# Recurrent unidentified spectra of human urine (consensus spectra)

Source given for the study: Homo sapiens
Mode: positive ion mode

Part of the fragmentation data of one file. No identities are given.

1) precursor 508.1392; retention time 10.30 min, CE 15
- 111.0709 32
- 162.0085 29
- 178.2288 54
- 184.0121 30
- 209.1969 31
- 218.2145 30
- 314.0961 605
- 332.1076 54
- 333.1504 30
- 407.2399 25
- 418.8304 28
- 447.8555 28
- 453.7857 26
- 467.0977 45
- 485.1084 36
- 508.1390 999

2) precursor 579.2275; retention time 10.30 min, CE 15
- 76.0892 33
- 114.8609 32
- 173.1889 33
- 177.0546 48
- 178.0394 35
- 178.2248 55
- 206.2092 37
- 207.1255 29
- 272.8054 19
- 304.3568 38
- 307.7159 35
- 318.9487 35
- 367.7016 36
- 400.7313 35
- 542.4415 40
- 551.2325 114
- 554.0333 38
- 579.2274 999

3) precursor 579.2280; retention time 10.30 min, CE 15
- 85.0577 16
- 89.0691 28
- 99.1087 22
- 111.9066 26
- 195.7733 31
- 203.0648 29
- 229.0831 29
- 242.7731 31
- 294.0941 31
- 342.7119 31
- 421.1201 50
- 498.8647 26
- 524.1909 34
- 524.3212 26
- 528.8544 28
- 550.0815 26
- 551.2317 53
- 579.2271 999

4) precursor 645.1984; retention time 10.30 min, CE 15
- 50.0332 26
- 65.9972 22
- 142.9888 24
- 164.1082 47
- 164.8140 47
- 167.8760 45
- 177.9421 50
- 190.0641 46
- 222.1710 43
- 225.8082 44
- 297.7462 45
- 298.0858 135
- 326.1118 56
- 348.0922 53
- 399.6828 48
- 419.3587 44
- 430.1203 41
- 470.1353 44
- 483.2928 44
- 557.2178 65
- 596.5316 45
- 601.2086 80
- 645.1982 999

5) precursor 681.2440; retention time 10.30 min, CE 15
- 209.1285 92
- 330.1485 138
- 384.1916 107
- 560.2238 999

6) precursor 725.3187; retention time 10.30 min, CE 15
- 178.2145 54
- 385.1446 999

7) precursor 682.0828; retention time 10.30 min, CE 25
- 239.9630 106
- 240.9606 124
- 257.9736 86
- 258.9714 273
- 325.0158 58
- 326.0140 999
- 370.0042 201

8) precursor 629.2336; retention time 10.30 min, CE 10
- 326.1112 999

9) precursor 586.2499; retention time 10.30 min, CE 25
- 114.0660 41
- 134.0487 41
- 283.1265 310
- 298.0867 279
- 316.0977 66
- 324.1591 51
- 326.0895 62
- 326.1111 999
- 360.0876 47
- 396.1585 41

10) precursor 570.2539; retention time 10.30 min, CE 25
- 267.1318 165
- 326.1114 999

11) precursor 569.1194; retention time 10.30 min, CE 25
- 130.0659 47
- 135.0444 163
- 156.9907 201
- 161.0033 42
- 175.0013 49
- 235.0414 41
- 286.0480 45
- 288.0647 960
- 315.0286 42
- 316.0594 999
- 317.0571 83
- 332.0542 249
- 333.0739 43
- 334.0712 110
- 337.1036 103
- 342.0773 40
- 360.0240 42
- 360.0497 844
- 361.0491 52
- 368.0676 222
- 378.0598 172
- 448.0247 84
- 489.0883 98

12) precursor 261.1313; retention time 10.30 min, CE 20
- 233.1038 55
- 261.1312 999

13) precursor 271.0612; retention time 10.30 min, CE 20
- 58.9452 13
- 63.0801 13
- 130.0495 23
- 132.0441 28
- 140.0797 12
- 140.8841 13
- 147.9690 38
- 156.0091 20
- 178.2285 35
- 182.0966 214
- 185.0490 33
- 200.9185 24
- 207.0650 23
- 211.0274 69
- 228.9135 56
- 229.0387 226
- 229.0572 38
- 230.0477 97
- 237.8254 21
- 247.0487 58
- 247.8840 44
- 248.0092 163
- 253.1570 36
- 271.0611 999

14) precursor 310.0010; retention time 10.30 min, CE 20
- 135.0442 999

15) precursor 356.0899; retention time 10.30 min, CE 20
- 74.0966 94
- 78.9903 57
- 86.9713 52
- 93.9208 52
- 180.1024 125
- 230.0478 242
- 238.1191 54
- 269.0586 69
- 271.0745 999
- 272.0570 91
- 289.0851 595
- 290.7093 54
- 309.9014 79
- 312.0788 154
- 315.0387 85
- 315.0660 140
- 318.0616 66
- 332.1505 53
- 333.0616 73
- 346.9181 53

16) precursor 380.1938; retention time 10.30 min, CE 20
- 93.0702 46
- 157.1227 999
- 178.2242 54
- 186.1496 62
- 357.8272 49

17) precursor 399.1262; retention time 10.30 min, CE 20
- 165.1008 43
- 199.0202 113
- 213.1223 71
- 221.0776 45
- 222.1112 93
- 223.0589 108
- 223.0931 999
- 278.9906 107
- 284.1390 62
- 294.0387 126
- 308.9922 67
- 333.0059 65
- 339.9912 42
- 358.0013 466
- 359.0041 55
- 376.0122 264
- 382.1752 57
- 399.1258 558

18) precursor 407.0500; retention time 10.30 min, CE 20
- 97.0286 62
- 174.9903 59
- 231.0175 71
- 231.0643 66
- 232.0248 100
- 249.0273 999
- 250.0245 58
- 267.0374 114
- 291.0376 197
- 321.0476 195
- 322.9766 62
- 327.0381 339
- 389.0383 83
- 407.0499 351

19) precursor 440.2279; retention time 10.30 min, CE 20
- 58.0647 319
- 184.0727 24
- 185.0806 25
- 264.1231 18
- 264.1956 421
- 265.1046 81
- 265.1408 19
- 265.1990 53
- 269.9738 24
- 287.9846 101
- 306.9552 29
- 307.9303 34
- 358.0558 94
- 359.0543 50
- 360.0540 291
- 361.0488 321
- 376.0666 24
- 399.0393 54
- 400.0470 38
- 440.2277 999

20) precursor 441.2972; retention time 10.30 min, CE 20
- 54.0051 15
- 56.9025 19
- 56.9929 19
- 108.9891 18
- 109.9928 21
- 110.8929 18
- 114.0660 33
- 115.0692 17
- 125.8420 18
- 180.1342 19
- 249.8933 21
- 265.1049 50
- 265.1420 23
- 266.1879 16
- 296.0214 17
- 331.8159 11
- 358.7999 15
- 369.1370 16
- 385.7505 19
- 427.4803 18
- 441.2978 999

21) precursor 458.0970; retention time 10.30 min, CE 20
- 241.0373 157
- 259.0485 254
- 266.0349 43
- 266.0712 47
- 282.0663 79
- 284.0839 48
- 300.0769 50
- 301.0584 42
- 324.0770 84
- 326.0938 45
- 337.0588 75
- 342.0885 195
- 354.0884 53
- 370.0829 73
- 381.0488 82
- 398.0780 61
- 399.0592 179
- 417.0697 999
- 435.0794 73
- 458.0992 198

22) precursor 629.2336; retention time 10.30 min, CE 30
- 309.0848 95
- 326.1113 999

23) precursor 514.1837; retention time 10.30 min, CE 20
- 338.1107 49
- 338.1501 999
- 514.1830 808

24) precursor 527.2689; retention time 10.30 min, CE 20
- 267.1316 592
- 283.1265 999
- 324.1589 77
- 422.2324 48
- 439.2595 57
- 483.2486 55

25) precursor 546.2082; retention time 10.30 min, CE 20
- 257.0796 145
- 258.0772 999
- 276.0879 215
- 458.2310 157
- 502.2200 40
- 546.2075 44

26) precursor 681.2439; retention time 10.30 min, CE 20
- 148.1122 55
- 209.1287 218
- 330.1484 62
- 352.1029 69
- 384.1921 412
- 560.2242 999

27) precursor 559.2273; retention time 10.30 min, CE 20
- 150.1082 45
- 153.8868 42
- 254.7570 47
- 255.0796 79
- 255.1019 112
- 271.0744 182
- 273.0908 60
- 273.1118 48
- 289.0855 155
- 303.1147 72
- 315.0647 152
- 340.1544 64
- 350.0491 47
- 351.0371 42
- 356.1282 53
- 369.1482 79
- 369.1712 68
- 387.1575 88
- 387.1814 171
- 454.1987 55
- 470.2227 47
- 471.2544 373
- 497.2097 68
- 507.9261 46
- 515.2397 192
- 518.8561 46
- 541.2032 51
- 559.2309 999

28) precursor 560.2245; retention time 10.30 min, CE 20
- 352.1035 43
- 384.1920 999
- 560.2244 702

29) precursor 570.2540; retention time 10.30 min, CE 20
- 178.2282 49
- 267.1318 154
- 326.1113 999

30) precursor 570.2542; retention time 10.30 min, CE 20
- 178.2243 97
- 267.1317 139
- 317.0568 41
- 326.1112 999

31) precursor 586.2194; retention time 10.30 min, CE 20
- 61.0931 61
- 66.0959 66
- 74.9430 57
- 137.9834 58
- 162.1163 64
- 219.9346 38
- 283.1263 141
- 284.3034 32
- 298.0865 582
- 316.0969 99
- 324.1595 270
- 326.1114 316
- 342.0762 225
- 360.0858 88
- 383.1404 103
- 396.1603 279
- 433.2268 57
- 451.7878 52
- 481.2153 58
- 498.2401 274
- 524.2177 62
- 542.2284 232
- 542.9544 51
- 580.1152 55
- 586.2183 999

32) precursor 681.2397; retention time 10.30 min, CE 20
- 88.8978 63
- 116.0035 55
- 141.8836 64
- 148.1120 65
- 175.0528 55
- 183.8197 68
- 209.1290 268
- 220.1749 46
- 330.1494 64
- 352.1028 89
- 384.1924 404
- 534.4343 76
- 560.2244 999
- 574.8981 68
- 589.1609 60
- 675.9100 64

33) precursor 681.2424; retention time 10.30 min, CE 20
- 68.9557 51
- 184.2212 62
- 209.1290 131
- 217.2347 47
- 266.7928 51
- 313.7555 58
- 330.1494 74
- 352.1031 110
- 364.1337 53
- 377.7672 53
- 384.1927 410
- 505.1172 59
- 560.2247 999

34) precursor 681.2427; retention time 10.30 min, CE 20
- 148.1118 62
- 209.1286 208
- 289.1132 55
- 330.1476 65
- 352.1032 56
- 384.1917 430
- 560.2237 999

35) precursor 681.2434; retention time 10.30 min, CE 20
- 148.1120 48
- 209.1286 210
- 330.1489 58
- 352.1023 76
- 384.1917 408
- 560.2238 999

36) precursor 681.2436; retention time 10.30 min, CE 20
- 209.1284 210
- 330.1485 57
- 352.1026 60
- 384.1915 491
- 459.7546 40
- 505.1862 169
- 538.0519 41
- 560.2241 999

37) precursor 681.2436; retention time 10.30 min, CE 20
- 148.1123 88
- 178.2259 105
- 180.8394 59
- 209.1287 161
- 305.1078 63
- 352.1031 102
- 384.1922 365
- 450.4657 52
- 505.1835 99
- 560.2249 999

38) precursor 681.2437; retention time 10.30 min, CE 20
- 96.8900 53
- 142.8873 55
- 148.1121 54
- 168.8521 54
- 200.0911 54
- 209.1286 248
- 222.8537 41
- 238.1432 49
- 283.1270 75
- 305.1091 73
- 321.1218 95
- 330.1470 68
- 352.1023 93
- 384.1913 306
- 451.0603 58
- 469.3182 51
- 505.1855 364
- 560.2239 999
- 577.4740 61

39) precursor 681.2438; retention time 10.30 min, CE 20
- 148.1120 75
- 165.1383 41
- 192.1019 42
- 209.1285 227
- 267.1317 59
- 330.1486 74
- 352.1030 78
- 384.1920 414
- 560.2236 999

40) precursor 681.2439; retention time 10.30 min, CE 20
- 76.9296 40
- 145.1649 44
- 148.1120 62
- 209.1290 238
- 209.8523 51
- 223.8819 48
- 228.9933 45
- 247.7357 48
- 267.1317 80
- 289.1133 72
- 330.1482 74
- 384.1921 420
- 424.1101 65
- 428.3168 44
- 444.9315 53
- 457.7133 43
- 481.8450 47
- 505.1600 56
- 560.2244 999
- 665.1121 42

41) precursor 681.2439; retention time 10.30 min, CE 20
- 51.9604 50
- 64.9297 54
- 178.2285 95
- 196.9018 56
- 209.1286 290
- 210.9799 55
- 215.2549 55
- 267.1320 66
- 291.9433 51
- 330.1480 60
- 384.1923 532
- 404.8554 53
- 560.2239 999

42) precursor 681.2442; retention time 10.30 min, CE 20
- 148.1122 59
- 209.1290 232
- 330.1483 59
- 352.1042 75
- 384.1923 451
- 560.2249 999

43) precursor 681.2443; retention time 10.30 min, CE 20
- 126.9481 41
- 148.1125 66
- 209.1291 219
- 233.2829 45
- 267.1324 62
- 330.1483 88
- 352.1042 50
- 384.1923 397
- 505.1582 44
- 560.2254 999
- 622.3224 41

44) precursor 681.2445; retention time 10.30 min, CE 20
- 148.1121 49
- 209.1288 240
- 330.1478 62
- 352.1024 49
- 384.1921 430
- 560.2243 999

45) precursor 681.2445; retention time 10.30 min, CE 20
- 148.1118 48
- 209.1287 200
- 330.1486 83
- 352.1023 71
- 384.1920 479
- 560.2241 999

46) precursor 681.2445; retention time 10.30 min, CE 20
- 104.9574 60
- 209.1297 230
- 309.7737 50
- 312.2241 58
- 352.1037 97
- 384.1924 494
- 412.7626 54
- 448.6520 58
- 505.1133 70
- 505.1873 69
- 534.6582 60
- 560.2253 999
- 622.7412 59

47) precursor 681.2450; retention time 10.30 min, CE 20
- 120.1268 44
- 148.1126 63
- 192.1022 63
- 209.1288 221
- 267.1325 41
- 330.1491 52
- 352.1045 74
- 384.1928 405
- 435.1581 47
- 458.9075 43
- 496.4969 41
- 560.2252 999

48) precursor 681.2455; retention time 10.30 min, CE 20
- 148.1119 51
- 209.1288 211
- 330.1491 56
- 352.1033 47
- 384.1925 394
- 560.2252 999

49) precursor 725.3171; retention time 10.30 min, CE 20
- 76.0908 58
- 92.9760 40
- 105.0046 63
- 123.9063 55
- 123.9343 57
- 125.9309 60
- 127.9051 59
- 133.9341 60
- 159.8769 43
- 267.1320 165
- 275.8308 58
- 313.8306 67
- 320.3843 57
- 326.1115 167
- 342.3508 49
- 348.0944 78
- 356.7545 72
- 380.4197 52
- 385.1448 999
- 447.1579 63
- 463.5073 55
- 483.3981 51
- 510.2591 55
- 572.3221 59
- 621.9460 69
- 653.0194 59
- 698.3943 53

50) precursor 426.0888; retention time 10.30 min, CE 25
- 114.0658 60
- 130.0649 204
- 135.0443 50
- 138.9414 49
- 155.9228 50
- 163.1751 52
- 193.0358 49
- 195.1049 43
- 212.0774 42
- 213.0271 52
- 221.8557 55
- 241.9785 53
- 269.0374 52
- 320.0509 110
- 322.0664 334
- 340.0771 999
- 347.9036 56
- 348.0451 105
- 356.0131 64
- 366.0561 783
- 380.0295 98
- 384.0665 492

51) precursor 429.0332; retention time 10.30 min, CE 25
- 116.0708 40
- 177.0549 50
- 178.2287 48
- 181.0157 48
- 227.0224 49
- 253.0014 148
- 253.1059 69
- 253.1412 115
- 254.0089 524
- 255.0059 49
- 271.0117 999
- 272.0208 54
- 281.0072 163
- 313.0224 148
- 325.0228 93
- 341.0176 149
- 359.0290 108
- 371.0276 62
- 429.0342 123
